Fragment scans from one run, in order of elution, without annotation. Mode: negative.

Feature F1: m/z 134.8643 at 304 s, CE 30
strong (>30%): 134.8647
weak (<5%): 68.0093 79.9007

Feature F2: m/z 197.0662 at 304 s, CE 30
strong (>30%): 83.0693 107.9911 110.8925 129.0379 130.9917 176.9968
medium (5-30%): 62.8850

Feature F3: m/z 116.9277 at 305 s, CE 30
strong (>30%): 116.9279
medium (5-30%): 99.9259
weak (<5%): 73.0296 79.0277 96.1148

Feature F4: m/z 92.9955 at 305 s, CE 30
strong (>30%): 92.9956
medium (5-30%): 65.0145 71.4322 79.5597

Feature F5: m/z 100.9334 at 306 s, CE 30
strong (>30%): 100.9332
medium (5-30%): 51.9399 73.9864

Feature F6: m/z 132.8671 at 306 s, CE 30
strong (>30%): 132.8672
weak (<5%): 68.7175 71.3552 77.7768 87.3620 111.3831

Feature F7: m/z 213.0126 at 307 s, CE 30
strong (>30%): 61.9882 128.0344
medium (5-30%): 164.9956 192.9905 210.8981
weak (<5%): 177.9008

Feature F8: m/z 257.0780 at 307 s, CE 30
strong (>30%): 65.0400 105.8606 178.2181 212.9728 216.9888 221.8429

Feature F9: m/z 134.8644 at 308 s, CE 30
strong (>30%): 134.8647
weak (<5%): 60.9460 108.8909

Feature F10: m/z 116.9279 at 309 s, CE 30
strong (>30%): 116.9277
medium (5-30%): 99.9257
weak (<5%): 53.5922 73.0295 81.2592 82.3692 102.3438

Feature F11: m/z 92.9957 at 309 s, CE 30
strong (>30%): 92.9959
medium (5-30%): 52.0020 65.0144 73.9604

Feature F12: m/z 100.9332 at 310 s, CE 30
strong (>30%): 100.9333
medium (5-30%): 75.9794 80.0568

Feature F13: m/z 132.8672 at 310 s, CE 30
strong (>30%): 132.8671
weak (<5%): 58.6018 60.8536 65.3162 67.9874 77.3948 101.1787 118.3061

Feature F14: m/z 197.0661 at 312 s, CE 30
strong (>30%): 130.0866 160.8412 162.8382
medium (5-30%): 129.0381 130.9923 136.8289 176.9964

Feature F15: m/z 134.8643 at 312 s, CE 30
strong (>30%): 134.8647
weak (<5%): 66.9989 84.8976

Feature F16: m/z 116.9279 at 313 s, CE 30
strong (>30%): 116.9278
medium (5-30%): 99.9258
weak (<5%): 73.0294

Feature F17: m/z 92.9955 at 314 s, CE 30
strong (>30%): 92.9956
medium (5-30%): 53.4043 65.0142 84.2968 87.5008

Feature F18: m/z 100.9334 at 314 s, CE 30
strong (>30%): 100.9331
medium (5-30%): 67.8859

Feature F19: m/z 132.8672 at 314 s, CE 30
strong (>30%): 132.8671
weak (<5%): 91.0336 125.8699 128.4411

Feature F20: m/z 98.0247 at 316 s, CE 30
strong (>30%): 62.7930 69.9655 70.6785 90.0182 90.5063

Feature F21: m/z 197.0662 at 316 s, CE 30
strong (>30%): 130.0870
medium (5-30%): 77.8725 112.9850 128.9951 151.0608 156.9909 176.9968

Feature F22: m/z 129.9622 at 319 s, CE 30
strong (>30%): 76.7673

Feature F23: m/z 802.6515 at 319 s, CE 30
strong (>30%): 128.9590 296.8828
medium (5-30%): 130.9568 141.8471 212.9202 298.8803 380.8452 382.8416 482.9562

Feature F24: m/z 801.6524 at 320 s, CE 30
strong (>30%): 128.9589 296.8829
medium (5-30%): 161.1747 303.3400 311.1701 364.1537 380.8440

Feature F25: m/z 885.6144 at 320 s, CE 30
strong (>30%): 128.9590 296.8823
medium (5-30%): 77.0897 212.9202 290.2537 295.7202 326.7928 380.8462 658.3386 821.2061

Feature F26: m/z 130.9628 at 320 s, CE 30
strong (>30%): 57.6198 102.7146

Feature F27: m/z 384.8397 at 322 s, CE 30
strong (>30%): 52.9564 58.9577 128.9586 130.9561 147.0458 247.2717 260.0954 303.3365 303.3698 311.3884

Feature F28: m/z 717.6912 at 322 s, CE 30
strong (>30%): 128.9591
medium (5-30%): 129.9628 296.8836 297.8877 303.3335 303.3709

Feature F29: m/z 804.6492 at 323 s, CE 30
strong (>30%): 128.9588 296.8825 298.8805
medium (5-30%): 129.0784 130.9568 212.9188 273.1865 382.8455

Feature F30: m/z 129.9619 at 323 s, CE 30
strong (>30%): 54.1697 58.1936 59.6609 74.2952 87.3755 122.5692 127.1641

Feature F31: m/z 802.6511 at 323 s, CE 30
strong (>30%): 128.9587 296.8820
medium (5-30%): 130.9568 212.9215 214.9195 298.8810 380.8427 382.8416
weak (<5%): 90.9341 303.3391

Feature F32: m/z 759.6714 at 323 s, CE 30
strong (>30%): 128.9588
medium (5-30%): 210.1436 216.8740 227.9901 237.0629 253.8152 296.8814 548.7632

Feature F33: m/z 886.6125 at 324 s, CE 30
strong (>30%): 128.9587 296.8835
medium (5-30%): 130.9568 212.9200 298.8797 303.3602 380.8430 382.8428 466.8036
weak (<5%): 464.8066

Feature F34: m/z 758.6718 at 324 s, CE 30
strong (>30%): 128.9591 296.8807 303.3503
medium (5-30%): 430.4040 456.1483

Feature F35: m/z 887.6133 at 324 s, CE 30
strong (>30%): 128.9588 296.8830 303.3580
medium (5-30%): 427.7993 484.9121 548.7756

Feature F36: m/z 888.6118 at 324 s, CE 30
strong (>30%): 128.9590 296.8825
medium (5-30%): 130.9571 212.9209 298.8805 380.8443 382.8426

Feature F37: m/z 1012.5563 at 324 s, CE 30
strong (>30%): 128.9587
medium (5-30%): 143.9189 212.9207 296.8827 303.3585 546.3433 632.7312

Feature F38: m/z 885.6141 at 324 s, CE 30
strong (>30%): 128.9591
medium (5-30%): 212.9216 246.0373 272.8807 296.8812 297.8824 303.3382 303.3708 380.8434 464.8134

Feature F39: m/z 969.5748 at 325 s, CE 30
strong (>30%): 128.9588
medium (5-30%): 103.0395 212.9208 296.8837 303.3351 303.3682 380.8440 381.8455 464.8051 751.9544

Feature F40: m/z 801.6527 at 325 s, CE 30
strong (>30%): 128.9586
medium (5-30%): 56.0136 129.9621 212.9212 213.9782 296.8826 297.8858 344.0792 380.8427 464.8077

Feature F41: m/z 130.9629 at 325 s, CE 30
strong (>30%): 52.1570 54.4229 65.2532 76.5325 84.7701

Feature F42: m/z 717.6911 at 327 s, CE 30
strong (>30%): 128.9588
medium (5-30%): 113.9382 296.8809 709.5974

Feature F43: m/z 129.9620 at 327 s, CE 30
strong (>30%): 64.7721 65.1483 78.1851 87.5500 96.3846

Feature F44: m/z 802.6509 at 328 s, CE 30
strong (>30%): 128.9590 296.8826
medium (5-30%): 130.9570 155.1364 212.9204 298.8810 303.3322 303.3658 380.8426 382.8429

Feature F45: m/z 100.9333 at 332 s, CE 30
strong (>30%): 100.9334
medium (5-30%): 55.5964

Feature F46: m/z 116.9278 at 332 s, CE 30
strong (>30%): 116.9277
medium (5-30%): 99.9259
weak (<5%): 74.0558 91.8573

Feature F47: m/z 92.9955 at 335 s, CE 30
strong (>30%): 92.9956
medium (5-30%): 52.1785 55.1552 58.2352 65.0145

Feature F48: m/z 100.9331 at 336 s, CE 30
strong (>30%): 100.9332
medium (5-30%): 52.7191 69.8048

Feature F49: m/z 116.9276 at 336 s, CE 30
strong (>30%): 116.9277
medium (5-30%): 73.0295 99.9256
weak (<5%): 58.8924

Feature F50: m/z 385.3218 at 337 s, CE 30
strong (>30%): 80.0122 86.0068 94.0531 132.1200 152.1195 177.9904 215.1606 341.1826

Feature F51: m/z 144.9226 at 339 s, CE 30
strong (>30%): 62.9836 67.2917 104.9954

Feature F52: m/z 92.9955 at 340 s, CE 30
strong (>30%): 92.9959
medium (5-30%): 57.1920 60.3149 62.3259 65.0142 65.1524 66.7719 79.3652

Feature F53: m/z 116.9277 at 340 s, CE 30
strong (>30%): 116.9277
medium (5-30%): 99.9258
weak (<5%): 74.3114 83.4648 100.3332

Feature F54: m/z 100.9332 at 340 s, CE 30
strong (>30%): 100.9335
medium (5-30%): 79.9929

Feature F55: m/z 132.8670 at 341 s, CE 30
strong (>30%): 132.8671
weak (<5%): 121.9289

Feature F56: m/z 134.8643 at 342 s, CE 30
strong (>30%): 134.8648
weak (<5%): 51.4173 104.7479 109.7105

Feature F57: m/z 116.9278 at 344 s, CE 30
strong (>30%): 116.9278
medium (5-30%): 99.9257

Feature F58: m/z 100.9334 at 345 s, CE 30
strong (>30%): 99.9259 100.9333
medium (5-30%): 100.9048 100.9677

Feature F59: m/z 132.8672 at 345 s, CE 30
strong (>30%): 132.8672
weak (<5%): 61.0295

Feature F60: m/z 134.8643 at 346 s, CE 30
strong (>30%): 134.8648
weak (<5%): 61.0902 65.0180 76.0040

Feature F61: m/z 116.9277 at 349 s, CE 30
strong (>30%): 116.9278
medium (5-30%): 99.9258
weak (<5%): 51.5575 52.8765 93.2712 102.0986

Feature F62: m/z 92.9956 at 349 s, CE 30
strong (>30%): 92.9957
medium (5-30%): 50.6108 56.4643 65.0145 66.1529 74.8651 77.3245 80.7305 81.4349 89.6308

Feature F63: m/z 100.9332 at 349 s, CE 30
strong (>30%): 100.9331
medium (5-30%): 55.6438

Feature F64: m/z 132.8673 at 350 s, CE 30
strong (>30%): 132.8672
weak (<5%): 52.7661 73.8429 86.3959

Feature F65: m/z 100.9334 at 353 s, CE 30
strong (>30%): 100.9332
medium (5-30%): 52.8443 60.2098 65.3337 75.8316 88.2561

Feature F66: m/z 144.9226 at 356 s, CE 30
strong (>30%): 54.2960 105.3592 120.3088

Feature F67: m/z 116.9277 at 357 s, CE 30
strong (>30%): 99.9262 116.9277
medium (5-30%): 91.9215 100.9256
weak (<5%): 104.8653

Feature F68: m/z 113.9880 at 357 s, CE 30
strong (>30%): 55.6727 56.7482 89.3752 101.4133

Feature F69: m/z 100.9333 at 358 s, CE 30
strong (>30%): 100.9333
medium (5-30%): 56.0983 59.4677 62.1830 96.1106

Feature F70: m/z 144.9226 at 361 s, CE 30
strong (>30%): 67.6511 70.5996 75.5528 83.0188 98.0102 111.0853 130.4788 142.5381

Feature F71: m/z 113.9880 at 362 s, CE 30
strong (>30%): 58.7878 58.9447 62.3280 70.1235 73.8617 80.4661 92.5605

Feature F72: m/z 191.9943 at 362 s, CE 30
strong (>30%): 124.0067 124.1213
weak (<5%): 79.9573 97.0295

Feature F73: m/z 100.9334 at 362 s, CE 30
strong (>30%): 100.9334
medium (5-30%): 54.1480 57.2561 94.2894

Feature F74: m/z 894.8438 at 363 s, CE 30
strong (>30%): 112.9850 248.9599
medium (5-30%): 180.9725 182.0399 303.3398 303.3748 316.9476 384.9358 452.9195 655.7491

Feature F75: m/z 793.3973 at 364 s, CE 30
strong (>30%): 112.9847 248.9605 316.9480
medium (5-30%): 180.9725 182.0432 384.9367
weak (<5%): 386.0037 452.9261 453.9969 650.4968

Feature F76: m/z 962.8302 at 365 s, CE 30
strong (>30%): 112.9849 248.9601
medium (5-30%): 180.9729 316.9478 384.9381 451.8770 520.9100 531.4279

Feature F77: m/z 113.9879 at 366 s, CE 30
strong (>30%): 55.0908 55.2186

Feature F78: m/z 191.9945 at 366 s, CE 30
strong (>30%): 124.0065
medium (5-30%): 124.1209
weak (<5%): 79.9572 85.0219

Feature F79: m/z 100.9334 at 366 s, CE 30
strong (>30%): 100.9334
medium (5-30%): 93.9034 97.1819

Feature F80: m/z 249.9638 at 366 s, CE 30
strong (>30%): 112.9850 113.9880
medium (5-30%): 65.9086 94.9495 114.0554 182.0439

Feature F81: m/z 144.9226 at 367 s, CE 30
strong (>30%): 62.6783 71.4694 74.3166 87.3739 102.3695 112.6303 117.4111

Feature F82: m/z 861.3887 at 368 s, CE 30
strong (>30%): 112.9849 248.9605 316.9480
medium (5-30%): 180.9721 303.3455 384.9341 386.0062 452.9219
weak (<5%): 182.0437 318.0176

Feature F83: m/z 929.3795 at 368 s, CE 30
strong (>30%): 112.9848 248.9605 316.9482
medium (5-30%): 180.9726 384.9373 386.0077 452.9237 520.9087 588.9008
weak (<5%): 182.0433

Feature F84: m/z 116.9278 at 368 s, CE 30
strong (>30%): 116.9279
medium (5-30%): 90.0827 99.9257

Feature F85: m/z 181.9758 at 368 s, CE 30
strong (>30%): 114.0554
weak (<5%): 64.2514 73.2011 73.8026 84.5791 135.3377 139.8868

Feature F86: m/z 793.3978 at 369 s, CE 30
strong (>30%): 112.9849 248.9605 316.9477
medium (5-30%): 180.9724 182.0432 384.9359 452.9204
weak (<5%): 318.0176 386.0070 520.9107

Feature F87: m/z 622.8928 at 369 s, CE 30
strong (>30%): 54.8047 72.3023 73.1059 123.8411 149.5158

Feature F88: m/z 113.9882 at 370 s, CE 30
strong (>30%): 96.2258

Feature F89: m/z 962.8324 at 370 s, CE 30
strong (>30%): 112.9848 248.9606
medium (5-30%): 95.0070 180.9726 241.8612 316.9486 384.9380 520.9132 588.8961 941.5073

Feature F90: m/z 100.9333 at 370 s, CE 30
strong (>30%): 100.9333
medium (5-30%): 57.9345 70.9460

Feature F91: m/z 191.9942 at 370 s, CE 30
strong (>30%): 124.0067
weak (<5%): 57.6243 76.4213 77.4305 79.9573 88.3212

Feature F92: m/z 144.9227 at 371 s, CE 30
strong (>30%): 66.8183 88.3119 126.2080 130.6629 131.2484

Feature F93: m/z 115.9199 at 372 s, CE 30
strong (>30%): 61.0417 65.0145 65.0245 89.0145

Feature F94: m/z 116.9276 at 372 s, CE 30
strong (>30%): 116.9276
medium (5-30%): 99.9256
weak (<5%): 79.9967 108.0709

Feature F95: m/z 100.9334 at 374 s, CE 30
strong (>30%): 100.9333
weak (<5%): 52.4738 75.1231 79.8172 83.2106

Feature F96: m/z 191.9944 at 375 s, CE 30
strong (>30%): 124.0068
medium (5-30%): 79.9574
weak (<5%): 51.8203 53.4877 57.6992 70.6907 101.4147 135.1269

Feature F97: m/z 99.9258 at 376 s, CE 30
strong (>30%): 99.9259
medium (5-30%): 72.4665
weak (<5%): 51.4269 58.7423 65.8914 83.2730 96.4644

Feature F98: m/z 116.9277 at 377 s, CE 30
strong (>30%): 116.9278
medium (5-30%): 99.9259
weak (<5%): 55.0389 56.3732 61.8146

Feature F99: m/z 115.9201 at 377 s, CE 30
strong (>30%): 89.0146 99.9258
medium (5-30%): 85.0497 112.0355 115.9200

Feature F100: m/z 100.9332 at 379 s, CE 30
strong (>30%): 100.9332
weak (<5%): 68.0206 70.0323 91.9709

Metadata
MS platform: Thermo Q Exactive HF hybrid Orbitrap
Study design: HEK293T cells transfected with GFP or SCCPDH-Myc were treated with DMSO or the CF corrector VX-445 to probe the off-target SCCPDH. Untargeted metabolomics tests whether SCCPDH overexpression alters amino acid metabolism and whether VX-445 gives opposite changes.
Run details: run type: pooled QC; material: HEK cells; chromatography: HILIC; XBridge BEH Amide (100 x 2.1mm,2.5um)
Data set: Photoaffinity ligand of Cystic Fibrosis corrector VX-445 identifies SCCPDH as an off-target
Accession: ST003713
